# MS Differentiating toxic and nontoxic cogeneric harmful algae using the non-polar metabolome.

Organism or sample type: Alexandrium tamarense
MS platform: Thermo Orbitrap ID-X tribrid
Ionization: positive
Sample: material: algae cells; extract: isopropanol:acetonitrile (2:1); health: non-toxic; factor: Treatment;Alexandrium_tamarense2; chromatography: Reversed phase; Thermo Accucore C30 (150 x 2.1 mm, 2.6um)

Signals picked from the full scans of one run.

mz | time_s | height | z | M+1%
917.670 | 328 | 6.3e5 | - | -
950.687 | 329 | 1.8e6 | - | -
705.486 | 329 | 1.4e6 | 1 | 54
862.656 | 329 | 5.9e5 | 1 | 71
886.677 | 329 | 4.9e6 | 1 | 59
1356.034 | 329 | 3.4e6 | 1 | 104
711.567 | 329 | 1.3e6 | 1 | 57
976.702 | 329 | 7.6e5 | 1 | 87
757.499 | 329 | 7.5e5 | 1 | 44
1042.792 | 329 | 6.7e5 | 1 | 72
719.630 | 329 | 6.4e5 | 1 | 47
970.771 | 330 | 1.5e6 | 1 | 63
914.708 | 330 | 1.3e6 | 1 | 72
1096.817 | 330 | 2.1e6 | 1 | 75
910.677 | 330 | 1.5e6 | 1 | 53
610.483 | 331 | 4.0e6 | 1 | 39
838.634 | 331 | 3.4e6 | 1 | 69
815.559 | 331 | 3.3e6 | 1 | 52
1082.802 | 331 | 2.9e6 | 1 | 86
593.456 | 331 | 2.5e6 | 1 | 44
956.755 | 331 | 2.1e6 | 1 | 77
814.632 | 331 | 7.8e5 | 1 | 60
792.575 | 332 | 1.8e6 | 1 | 49
1040.755 | 332 | 1.8e6 | 1 | 70
638.514 | 332 | 6.2e5 | 1 | 45
980.755 | 333 | 1.2e6 | 1 | 61
994.771 | 333 | 7.0e5 | 1 | 73
478.389 | 333 | 1.5e6 | - | -
733.609 | 334 | 1.9e6 | 1 | 52
436.342 | 334 | 1.3e6 | 1 | 35
840.573 | 334 | 7.9e5 | 1 | 51
492.405 | 334 | 6.8e5 | - | -
413.266 | 335 | 6.8e5 | 1 | 24
952.702 | 336 | 9.0e5 | - | -
558.509 | 337 | 2.6e6 | 1 | 36
523.472 | 337 | 1.1e6 | 1 | 35
1098.985 | 337 | 9.9e5 | 1 | 67
808.608 | 338 | 6.7e5 | 1 | 68
953.706 | 338 | 6.7e5 | 1 | 29
850.656 | 338 | 6.8e5 | - | -
1129.956 | 339 | 3.9e6 | 1 | 76
1125.000 | 339 | 1.2e6 | 1 | 53
900.693 | 339 | 6.9e5 | 1 | 83
638.572 | 339 | 6.5e5 | - | -
824.661 | 339 | 6.2e5 | - | -
285.242 | 339 | 6.6e5 | - | -
1151.016 | 340 | 1.8e6 | 1 | 71
483.516 | 340 | 1.2e6 | - | -
1497.171 | 340 | 7.0e5 | 1 | 125
339.289 | 340 | 7.4e5 | - | -
173.448 | 340 | 6.9e5 | - | -
1042.792 | 340 | 6.0e5 | 1 | 77
549.488 | 341 | 2.9e6 | 1 | 40
1048.000 | 341 | 1.1e6 | 1 | 62
900.672 | 341 | 7.8e5 | - | -
1326.866 | 341 | 7.0e5 | 1 | 93
673.588 | 341 | 7.0e5 | 1 | 52
948.671 | 341 | 6.0e5 | - | -
994.713 | 342 | 2.9e6 | - | -
920.697 | 342 | 2.3e6 | 1 | 58
832.607 | 342 | 1.9e6 | 1 | 62
962.011 | 342 | 1.2e6 | 1 | 71
716.531 | 342 | 1.1e6 | 1 | 28
996.720 | 342 | 9.0e5 | - | -
871.787 | 342 | 8.3e5 | 1 | 78
1018.713 | 342 | 6.7e5 | 1 | 66
526.567 | 342 | 1.3e6 | 1 | 36
657.468 | 342 | 6.0e5 | - | -
582.630 | 343 | 5.2e6 | 1 | 43
507.525 | 343 | 2.6e6 | 1 | 36
639.496 | 343 | 2.5e6 | 1 | 44
938.708 | 343 | 1.3e6 | 1 | 70
1205.987 | 343 | 1.1e6 | 1 | 81
738.603 | 343 | 9.9e5 | 1 | 58
594.630 | 343 | 9.1e5 | 1 | 48
928.703 | 343 | 7.2e5 | - | -
608.645 | 343 | 7.0e5 | 1 | 37
503.491 | 343 | 6.0e5 | - | -
995.716 | 343 | 2.0e6 | - | -
715.527 | 343 | 1.8e6 | - | -
920.697 | 343 | 1.5e6 | - | -
1232.003 | 343 | 1.1e6 | 1 | 90
928.724 | 343 | 9.0e5 | 1 | 75
665.533 | 343 | 6.2e5 | - | -
665.512 | 344 | 4.0e6 | 1 | 47
1016.755 | 344 | 2.8e6 | 1 | 76
849.517 | 344 | 1.6e6 | 1 | 59
688.588 | 344 | 1.5e6 | 1 | 36
755.591 | 344 | 1.0e6 | 1 | 56
1008.786 | 344 | 8.6e5 | 1 | 70
999.669 | 344 | 7.5e5 | 1 | 65
1022.744 | 344 | 6.8e5 | 1 | 69
948.729 | 344 | 6.1e5 | 1 | 71
1072.817 | 344 | 4.7e6 | 1 | 59
733.609 | 344 | 2.7e6 | 1 | 49
970.713 | 344 | 1.9e6 | 1 | 79
1420.049 | 344 | 1.0e6 | 1 | 81
643.530 | 344 | 9.1e5 | 1 | 52
993.679 | 344 | 8.2e5 | 1 | 81
778.667 | 344 | 7.1e5 | 1 | 51
868.666 | 344 | 6.5e5 | 1 | 81
828.672 | 344 | 5.8e5 | 1 | 33
962.708 | 345 | 7.3e5 | 1 | 51
771.533 | 345 | 6.2e5 | 1 | 53
907.522 | 345 | 4.8e6 | 1 | 79
942.549 | 345 | 3.8e6 | 1 | 36
766.577 | 345 | 3.7e6 | 1 | 59
998.744 | 345 | 8.1e5 | 1 | 73
975.668 | 345 | 6.8e5 | - | -
1040.668 | 346 | 4.5e6 | 1 | 81
938.541 | 346 | 3.0e6 | - | -
912.692 | 346 | 1.2e6 | 1 | 66
1878.088 | 346 | 7.9e5 | 1 | 147
940.724 | 346 | 7.5e5 | 1 | 53
961.530 | 346 | 1.9e6 | 1 | 71
707.593 | 346 | 1.2e6 | 1 | 41
794.608 | 346 | 7.1e5 | 1 | 72
1034.802 | 346 | 6.0e5 | 1 | 39
686.572 | 347 | 3.8e6 | 1 | 44
982.771 | 347 | 1.2e6 | 1 | 84
996.786 | 347 | 7.7e5 | - | -
978.718 | 348 | 9.6e5 | 1 | 64
1122.833 | 348 | 5.1e6 | 1 | 79
1066.770 | 348 | 4.1e6 | 1 | 71
1043.695 | 348 | 1.6e6 | 1 | 66
630.582 | 348 | 8.2e5 | 1 | 46
560.504 | 348 | 6.9e5 | - | -
588.535 | 349 | 8.7e5 | 1 | 49
566.551 | 349 | 8.2e5 | 1 | 35
1028.658 | 349 | 7.9e5 | - | -
812.619 | 350 | 7.5e5 | 1 | 51
672.593 | 350 | 2.8e6 | 1 | 40
649.517 | 350 | 2.5e6 | 1 | 51
758.222 | 351 | 4.1e6 | 1 | 52
806.591 | 351 | 7.3e5 | - | -
616.551 | 351 | 6.7e5 | 1 | 37
904.703 | 351 | 6.5e5 | 1 | 60
523.472 | 352 | 1.7e6 | 1 | 32
568.530 | 352 | 1.5e6 | 1 | 49
984.606 | 352 | 8.6e5 | 1 | 62
540.499 | 352 | 8.6e5 | 1 | 42
1208.003 | 353 | 3.2e6 | 1 | 72
575.503 | 353 | 1.7e6 | 1 | 32
638.572 | 353 | 1.1e6 | 1 | 52
683.483 | 353 | 7.6e5 | 1 | 33
507.525 | 354 | 6.8e5 | 1 | 36
416.373 | 354 | 5.8e5 | - | -
436.342 | 354 | 1.5e6 | - | -
954.718 | 354 | 6.3e5 | - | -
630.582 | 355 | 6.6e5 | - | -
636.556 | 356 | 3.2e6 | 1 | 43
641.512 | 356 | 9.4e5 | 1 | 37
588.535 | 356 | 7.2e5 | - | -
413.266 | 356 | 6.8e5 | - | -
762.603 | 358 | 1.7e6 | 1 | 55
1020.729 | 358 | 1.1e6 | 1 | 64
958.771 | 359 | 5.5e6 | 1 | 58
972.786 | 359 | 3.4e6 | 1 | 73
888.693 | 359 | 3.0e6 | 1 | 64
916.724 | 359 | 3.0e6 | 1 | 57
893.648 | 359 | 1.3e6 | 1 | 60
560.504 | 360 | 9.5e5 | - | -
660.556 | 361 | 1.8e6 | 1 | 45
629.550 | 363 | 1.2e6 | 1 | 50
996.786 | 364 | 8.1e5 | 1 | 70
943.663 | 364 | 1.7e6 | 1 | 70
982.771 | 364 | 1.3e6 | 1 | 64
912.693 | 364 | 8.3e5 | 1 | 69
938.708 | 365 | 5.2e6 | 1 | 62
1022.802 | 365 | 4.6e6 | 1 | 71
966.739 | 365 | 4.1e6 | 1 | 60
610.541 | 367 | 1.6e6 | 1 | 55
1124.849 | 367 | 6.3e5 | 1 | 86
1280.075 | 367 | 1.5e6 | 1 | 72
930.740 | 367 | 1.1e6 | 1 | 47
1110.833 | 367 | 1.0e6 | 1 | 67
1040.755 | 367 | 7.9e5 | 1 | 71
615.496 | 367 | 6.9e5 | 1 | 44
1244.039 | 367 | 6.6e5 | 1 | 88
351.253 | 367 | 6.5e5 | 1 | 29
568.566 | 368 | 4.7e6 | 1 | 45
902.708 | 368 | 1.0e6 | 1 | 70
907.664 | 368 | 8.8e5 | 1 | 60
972.786 | 368 | 7.0e5 | - | -
716.655 | 368 | 6.6e5 | 1 | 47
918.682 | 369 | 6.7e5 | - | -
952.702 | 370 | 6.0e5 | 1 | 85
832.606 | 370 | 2.1e6 | 1 | 65
565.567 | 371 | 2.3e6 | 1 | 44
966.572 | 371 | 1.0e6 | - | -
652.672 | 371 | 2.1e6 | 1 | 55
996.729 | 371 | 8.7e5 | 1 | 68
820.607 | 371 | 8.6e5 | 1 | 52
610.625 | 371 | 7.6e5 | 1 | 42
1054.684 | 372 | 2.5e6 | 1 | 87
636.556 | 372 | 2.4e6 | 1 | 46
1068.700 | 372 | 2.2e6 | 1 | 83
666.687 | 372 | 2.1e6 | 1 | 49
970.580 | 372 | 5.8e5 | 1 | 43
980.755 | 372 | 1.4e6 | 1 | 62
